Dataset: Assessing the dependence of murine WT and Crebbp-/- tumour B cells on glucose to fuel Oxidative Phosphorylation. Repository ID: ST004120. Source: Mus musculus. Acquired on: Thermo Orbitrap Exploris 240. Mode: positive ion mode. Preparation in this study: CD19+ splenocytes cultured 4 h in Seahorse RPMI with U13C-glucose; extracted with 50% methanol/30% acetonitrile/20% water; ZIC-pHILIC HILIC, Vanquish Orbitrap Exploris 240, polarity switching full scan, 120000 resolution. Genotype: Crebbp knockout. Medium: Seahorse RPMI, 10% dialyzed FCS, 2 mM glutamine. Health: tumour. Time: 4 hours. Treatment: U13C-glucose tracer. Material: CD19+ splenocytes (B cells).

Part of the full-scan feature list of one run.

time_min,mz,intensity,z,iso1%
4.51,140.082,6.2e4,-,-
4.51,143.082,5.7e4,-,-
4.51,243.159,5.5e4,-,-
4.51,114.066,5.5e4,-,-
4.52,204.118,7.4e5,-,-
4.52,118.083,2.3e5,-,-
4.52,204.114,1.4e5,-,-
4.52,329.005,1.3e5,-,-
4.52,204.164,9.4e4,-,-
4.52,226.993,7.1e4,-,-
4.52,102.091,6.6e4,-,-
4.54,204.117,7.0e5,-,-
4.54,206.127,6.9e5,1,11
4.54,204.131,2.9e5,-,-
4.54,85.029,1.3e5,-,-
4.54,127.073,7.3e4,-,-
4.54,181.097,6.0e4,-,-
4.55,406.222,7.0e4,-,-
4.55,253.180,5.9e4,-,-
4.57,205.120,3.4e5,-,-
4.57,204.111,1.1e5,-,-
4.57,204.082,1.1e5,-,-
4.57,242.223,8.2e4,-,-
4.57,212.143,6.7e4,-,-
4.57,102.092,6.6e4,-,-
4.57,201.112,6.4e4,-,-
4.57,172.152,5.5e4,-,-
4.58,207.131,8.6e4,-,-
4.58,241.216,8.5e4,-,-
4.58,298.097,6.4e4,-,-
4.60,188.128,5.4e4,-,-
4.62,215.094,1.7e5,-,-
4.62,394.046,7.6e4,-,-
4.62,192.159,5.8e4,-,-
4.62,208.133,5.5e4,-,-
4.63,118.089,5.4e5,-,-
4.63,614.484,5.7e4,-,-
4.63,200.128,5.3e4,-,-
4.65,189.087,1.8e5,-,-
4.66,226.995,6.5e4,-,-
4.66,94.065,5.7e4,-,-
4.68,194.118,8.7e5,-,-
4.68,119.083,2.8e5,-,-
4.68,87.100,1.2e5,-,-
4.68,371.218,8.0e4,-,-
4.68,570.458,5.8e4,-,-
4.68,759.223,5.5e4,-,-
4.69,147.092,9.2e5,-,-
4.69,85.076,8.4e5,-,-
4.69,118.089,6.0e5,-,-
4.69,98.071,5.6e5,-,-
4.69,339.170,2.0e5,-,-
4.69,101.071,1.6e5,-,-
4.69,118.091,1.1e5,-,-
4.69,124.087,9.9e4,-,-
4.69,370.201,6.4e4,-,-
4.69,211.133,6.2e4,-,-
4.69,452.395,5.8e4,-,-
4.71,118.084,4.2e5,-,-
4.71,514.312,3.3e5,1,30
4.71,235.165,1.6e5,-,-
4.71,118.068,1.1e5,-,-
4.71,118.092,1.1e5,-,-
4.71,444.271,6.3e4,-,-
4.71,212.139,5.8e4,-,-
4.71,340.163,5.8e4,-,-
4.73,118.084,6.5e5,-,-
4.73,136.112,3.9e5,-,-
4.73,343.190,3.8e5,-,-
4.73,118.104,1.2e5,-,-
4.73,368.194,1.0e5,-,-
4.73,259.081,9.2e4,-,-
4.73,366.187,7.6e4,-,-
4.73,164.092,6.6e4,-,-
4.73,468.390,6.4e4,-,-
4.73,283.263,5.3e4,-,-
4.74,371.204,3.5e5,1,24
4.74,103.050,2.2e5,-,-
4.74,104.107,1.5e5,-,-
4.74,371.237,5.8e4,-,-
4.76,240.109,1.8e5,-,-
4.76,215.094,1.5e5,-,-
4.76,343.173,1.4e5,1,25
4.76,257.136,7.0e4,-,-
4.76,278.065,5.7e4,-,-
4.76,237.099,5.5e4,-,-
4.77,262.091,2.3e5,-,-
4.77,496.421,5.6e4,-,-
4.77,317.186,5.5e4,-,-
4.79,370.234,1.8e5,-,-
4.87,198.128,5.7e4,-,-
4.88,152.054,2.2e5,-,-
4.90,122.097,5.7e5,-,-
4.91,133.032,4.0e5,-,-
4.91,361.146,2.1e5,-,-
4.91,104.053,2.1e5,-,-
4.91,212.083,5.5e4,-,-
4.93,194.085,9.5e5,-,-
4.93,85.076,5.2e5,-,-
4.93,103.087,3.2e5,-,-
4.93,213.185,7.3e4,-,-
4.94,212.089,3.4e5,-,-
4.96,532.269,9.8e4,-,-
4.99,79.029,6.1e4,-,-
4.99,250.154,5.9e4,-,-
4.99,248.141,5.7e4,-,-
5.01,147.092,8.5e5,-,-
5.01,123.055,1.3e5,-,-
5.04,213.101,1.4e5,-,-
5.05,194.085,8.9e5,-,-
5.05,104.107,7.1e4,-,-
5.07,215.094,1.8e5,-,-
5.08,327.008,9.3e4,-,-
5.10,188.071,1.1e6,-,-
5.10,261.121,6.4e4,-,-
5.10,487.285,5.7e4,-,-
5.12,164.143,5.8e5,-,-
5.12,176.128,1.9e5,-,-
5.13,194.085,1.1e6,-,-
5.13,212.090,3.9e5,-,-
5.13,119.090,3.2e5,-,-
5.13,139.050,1.4e5,-,-
5.13,353.207,1.1e5,-,-
5.13,176.092,7.5e4,-,-
5.15,122.097,5.9e5,-,-
5.15,212.089,3.8e5,-,-
5.19,138.055,1.9e5,-,-
5.21,416.185,5.1e5,1,21
5.26,159.092,1.1e5,-,-
5.26,339.170,6.8e4,-,-
5.29,86.060,2.5e5,-,-
5.29,486.281,2.0e5,-,-
5.29,284.295,5.4e4,-,-
5.30,175.123,1.0e6,-,-
5.30,551.210,5.7e4,-,-
5.30,275.160,5.7e4,-,-
5.35,190.107,3.7e5,-,-
5.35,166.086,3.1e5,-,-
5.35,212.139,5.6e4,-,-
5.38,126.137,2.4e5,-,-
5.40,122.096,5.2e5,-,-
5.40,212.111,7.2e4,-,-
5.41,98.071,3.1e5,-,-
5.41,85.076,2.9e5,-,-
5.41,103.087,2.0e5,-,-
5.41,124.087,9.2e4,-,-
5.43,315.159,9.4e5,-,-
5.43,212.088,4.6e5,-,-
5.43,244.093,4.0e5,1,13
5.43,455.181,3.6e5,1,21
5.43,112.051,1.9e5,-,-
5.43,212.137,7.2e4,-,-
5.44,382.201,6.1e5,1,19
5.44,164.143,5.7e5,-,-
5.44,226.993,2.2e5,-,-
5.44,278.160,6.2e4,-,-
5.46,127.050,6.1e5,-,-
5.46,405.199,2.5e5,-,-
5.46,372.319,5.8e4,-,-
5.49,212.034,6.5e4,-,-
5.49,197.053,6.3e4,-,-
5.51,261.145,1.2e5,-,-
5.51,279.159,7.7e4,-,-
5.51,126.091,5.5e4,-,-
5.52,175.071,9.4e4,-,-
5.54,127.050,1.0e6,-,-
5.55,122.097,5.1e5,-,-
5.55,164.143,5.1e5,-,-
5.55,424.187,4.2e5,-,-
5.55,425.179,2.3e5,-,-
5.55,113.090,1.4e5,-,-
5.55,136.087,5.9e4,-,-
5.57,405.173,9.2e4,-,-
5.58,235.080,2.8e5,-,-
5.58,129.102,1.0e5,-,-
5.58,128.054,7.5e4,-,-
5.60,645.127,7.5e4,-,-
5.60,119.070,6.4e4,-,-
5.61,634.271,8.0e4,-,-
5.61,291.069,7.5e4,-,-
5.63,212.089,5.2e5,-,-
5.63,316.162,1.2e5,-,-
5.65,215.158,6.1e4,-,-
5.66,194.118,1.1e6,-,-
5.66,96.064,1.2e5,-,-
5.68,212.051,9.7e4,-,-
5.69,339.170,9.1e4,-,-
5.69,216.066,6.2e4,-,-
5.69,143.082,5.4e4,-,-
5.71,164.143,5.2e5,-,-
5.71,236.073,1.9e5,-,-
5.71,278.065,9.9e4,-,-
5.71,113.035,7.1e4,-,-
5.71,286.105,6.2e4,-,-
5.71,364.235,6.2e4,-,-
5.72,122.097,4.9e5,-,-
5.72,262.091,4.9e5,1,18
5.72,72.081,3.4e5,-,-
5.72,473.179,2.7e5,1,37
5.72,215.094,2.6e5,-,-
5.72,103.050,2.3e5,-,-
5.72,550.709,1.3e5,-,-
5.72,343.173,7.7e4,-,-
5.72,225.185,7.1e4,-,-
5.72,261.088,6.4e4,-,-
5.72,384.214,5.8e4,-,-
5.72,257.074,5.3e4,-,-
5.72,329.174,5.3e4,-,-
5.74,212.088,8.2e5,-,-
5.74,362.229,1.8e5,1,39
5.74,259.081,1.7e5,-,-
5.74,365.252,1.4e5,-,-
5.75,186.124,7.5e5,-,-
5.75,337.224,7.0e5,1,16
5.75,250.051,4.7e5,1,10
5.75,365.239,4.5e5,1,25
5.75,213.101,3.0e5,-,-
5.75,166.072,2.1e5,-,-
5.75,505.222,1.5e5,1,30
5.75,394.190,1.2e5,-,-
5.75,336.148,1.1e5,-,-
5.75,173.092,1.1e5,-,-
5.75,438.305,1.1e5,-,-
5.75,470.169,9.1e4,-,-
5.75,401.195,7.8e4,-,-
5.75,317.171,5.5e4,-,-
5.77,194.118,9.4e5,-,-
5.77,280.121,3.5e5,-,-
5.77,130.086,2.1e5,-,-
5.77,126.103,1.5e5,-,-
5.77,422.184,1.5e5,-,-
5.77,240.109,1.4e5,-,-
5.77,500.297,9.3e4,-,-
5.77,204.114,8.6e4,-,-
5.77,410.184,7.7e4,-,-
5.77,392.192,6.5e4,-,-
5.77,266.233,6.0e4,-,-
5.77,260.085,6.0e4,-,-
5.77,513.326,5.6e4,-,-
5.77,267.232,5.4e4,-,-
5.77,529.336,5.3e4,-,-
5.79,508.347,9.6e5,1,26
5.79,212.101,6.5e5,-,-
5.79,364.268,3.1e5,1,18
5.79,506.205,1.4e5,-,-
5.79,212.138,1.3e5,-,-
5.79,438.179,1.2e5,-,-
5.79,396.169,1.1e5,-,-
5.79,615.262,1.0e5,-,-
5.79,421.201,9.9e4,-,-
5.79,330.239,8.9e4,-,-
5.79,249.123,6.6e4,-,-
5.79,326.160,6.2e4,-,-
5.79,271.227,5.6e4,-,-
5.80,79.125,2.6e5,-,-
5.80,164.074,1.7e5,-,-
5.80,385.197,1.2e5,-,-
5.80,196.097,1.2e5,-,-
5.80,147.047,1.1e5,-,-
5.80,315.301,9.9e4,-,-
5.80,381.188,8.8e4,-,-
5.80,425.188,7.4e4,-,-
5.80,375.171,6.8e4,-,-
5.80,170.100,6.8e4,-,-
5.80,405.191,6.0e4,-,-
5.80,154.086,5.7e4,-,-
5.82,98.071,3.8e5,-,-
5.82,128.082,2.4e5,-,-
5.82,101.071,2.3e5,-,-
5.82,380.174,1.8e5,-,-
5.82,167.163,1.0e5,-,-
5.82,375.162,8.9e4,-,-
5.82,198.124,8.8e4,-,-
5.82,439.211,8.2e4,-,-
5.82,87.055,7.7e4,-,-
5.82,216.159,6.4e4,-,-
5.82,168.113,5.7e4,-,-
5.82,239.164,5.5e4,-,-
5.83,212.102,8.2e5,-,-
5.83,212.089,6.6e5,-,-
5.83,176.128,4.8e5,1,10
5.83,126.140,4.6e5,-,-
5.83,126.134,4.1e5,-,-
5.83,190.107,4.0e5,-,-
5.83,578.274,2.6e5,1,32
5.83,445.666,1.3e5,-,-
5.83,212.053,1.2e5,-,-
5.83,340.123,9.7e4,-,-
5.83,126.142,8.7e4,-,-
5.83,126.117,7.4e4,-,-
5.83,197.154,6.2e4,-,-
5.83,126.131,6.1e4,-,-
5.83,222.149,5.4e4,-,-
5.85,172.116,5.1e5,1,10
5.85,168.069,2.0e5,-,-
5.85,196.080,1.1e5,-,-
5.85,104.107,5.7e4,-,-
5.86,212.110,9.9e4,-,-
5.86,211.169,9.4e4,-,-
5.86,147.076,7.3e4,-,-
5.88,244.133,5.8e4,-,-
5.89,139.018,8.0e4,-,-
5.89,194.102,7.7e4,-,-
5.89,206.103,7.3e4,-,-
5.89,117.067,7.0e4,-,-
5.89,223.169,5.8e4,-,-
5.91,70.065,6.0e5,-,-
5.91,551.210,6.4e4,-,-
5.92,204.123,2.8e5,-,-
5.92,447.161,1.2e5,-,-
5.92,192.123,6.2e4,-,-
5.92,340.619,5.6e4,-,-
5.94,85.076,1.1e6,-,-
5.94,103.087,1.0e6,-,-
5.94,98.071,6.5e5,-,-
5.94,101.071,2.3e5,-,-
5.94,124.087,1.1e5,-,-
5.94,283.227,5.8e4,-,-
5.96,329.280,7.5e4,-,-
5.96,185.117,5.5e4,-,-
5.97,119.081,4.2e5,-,-
5.99,117.068,4.6e5,-,-
5.99,461.139,8.8e4,-,-
5.99,536.141,7.0e4,-,-
5.99,330.157,5.4e4,-,-
6.00,212.108,5.7e4,-,-
6.02,408.144,6.1e4,-,-
6.03,371.123,2.1e5,-,-
6.03,355.186,1.2e5,-,-
6.03,430.597,8.8e4,2,57
6.03,570.458,5.9e4,-,-
6.05,160.097,3.0e5,-,-
6.05,120.084,1.4e5,-,-
6.05,288.600,1.3e5,-,-
6.05,346.132,8.3e4,-,-
6.05,290.073,6.8e4,-,-
6.05,560.229,6.5e4,-,-
6.05,181.134,5.4e4,-,-
6.06,498.281,7.2e5,1,26
6.06,339.621,3.7e5,-,-
6.06,213.123,3.1e5,1,19
6.06,309.148,2.6e5,-,-
6.06,240.588,2.0e5,-,-
6.06,416.028,1.9e5,-,-
6.06,160.035,1.1e5,-,-
6.06,509.110,7.5e4,-,-
6.06,451.245,6.7e4,-,-
6.06,480.169,6.0e4,-,-
6.06,151.123,5.4e4,-,-
6.08,147.092,6.1e5,-,-
6.08,231.134,5.8e5,1,18
6.08,204.123,2.8e5,-,-
6.08,405.136,1.5e5,-,-
6.08,336.613,1.4e5,-,-
6.08,138.053,1.2e5,-,-
6.08,283.132,1.2e5,-,-
6.08,130.159,1.1e5,-,-
6.08,657.256,1.1e5,-,-
6.08,195.123,9.0e4,-,-
6.08,394.144,8.0e4,-,-
6.08,526.432,7.5e4,-,-
6.08,340.619,7.5e4,-,-
6.08,286.176,7.3e4,-,-
6.08,365.106,7.1e4,-,-
6.08,281.150,6.8e4,-,-
6.08,242.158,6.2e4,-,-
6.08,318.155,5.3e4,-,-
6.10,116.053,3.2e5,-,-
6.10,178.159,1.8e5,-,-
6.10,157.097,1.7e5,-,-
6.10,506.348,1.0e5,-,-
6.10,328.156,9.6e4,-,-
6.10,226.995,8.3e4,-,-
6.10,203.139,7.5e4,-,-
6.10,615.262,7.3e4,-,-
6.10,79.029,7.0e4,-,-
6.10,384.144,6.8e4,-,-
6.10,310.108,6.2e4,-,-
6.11,117.077,3.8e5,-,-
6.11,329.165,1.9e5,1,28
6.11,354.202,1.3e5,-,-
6.11,428.239,7.8e4,-,-
6.11,226.993,7.8e4,-,-
6.11,213.185,7.0e4,-,-
6.11,283.123,5.7e4,-,-
6.13,116.076,2.0e5,-,-
6.13,239.149,6.5e4,-,-
6.13,112.076,5.9e4,-,-
6.14,163.116,2.2e5,-,-
6.14,97.991,9.8e4,-,-
6.14,686.202,8.0e4,-,-
6.16,282.120,3.5e5,-,-
6.16,174.149,6.7e4,-,-
6.16,634.271,5.5e4,-,-
6.17,627.116,1.4e5,-,-
6.17,425.363,5.6e4,-,-
6.17,327.171,5.4e4,-,-
6.19,645.127,6.8e4,-,-
6.19,579.278,6.3e4,-,-
6.19,211.169,6.3e4,-,-
